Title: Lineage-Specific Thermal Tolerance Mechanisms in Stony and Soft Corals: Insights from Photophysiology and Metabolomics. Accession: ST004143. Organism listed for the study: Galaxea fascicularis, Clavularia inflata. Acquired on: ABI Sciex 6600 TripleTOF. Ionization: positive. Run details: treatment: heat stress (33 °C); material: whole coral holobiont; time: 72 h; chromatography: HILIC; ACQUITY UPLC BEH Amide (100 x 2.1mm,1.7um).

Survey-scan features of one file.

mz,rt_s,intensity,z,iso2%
275.200,113,7.0e6,-,-
549.246,113,6.6e6,1,-
91.054,113,6.3e6,-,-
173.132,113,5.4e6,-,-
175.148,113,5.3e6,1,-
213.164,113,5.1e6,-,-
282.279,113,4.8e6,-,-
105.070,113,4.8e6,-,-
261.221,113,4.1e6,-,-
331.284,113,4.1e6,-,-
159.117,113,4.0e6,-,-
131.086,113,3.4e6,-,-
118.065,113,3.1e6,-,-
187.112,113,2.8e6,-,-
510.364,113,2.4e6,-,-
229.159,113,2.3e6,-,-
81.070,113,2.3e6,-,-
129.070,113,1.9e6,-,-
513.305,113,1.8e6,-,-
554.332,113,1.7e6,-,-
140.071,113,1.6e6,-,-
135.117,113,1.5e6,-,-
235.206,113,1.5e6,-,-
405.213,113,1.4e6,-,-
168.081,113,1.3e6,-,-
808.581,113,1.3e6,-,-
155.086,113,1.3e6,-,-
243.211,113,1.2e6,-,-
807.613,113,1.1e6,-,-
161.096,113,1.0e6,-,-
189.089,113,8.5e5,-,-
241.195,114,1.0e7,1,-
331.227,114,8.9e6,1,-
776.602,114,6.5e6,1,-
780.635,114,5.7e6,1,-
152.071,114,5.1e6,-,-
171.117,114,4.3e6,-,-
161.132,114,4.2e6,-,-
145.101,114,3.4e6,-,-
119.086,114,3.0e6,-,-
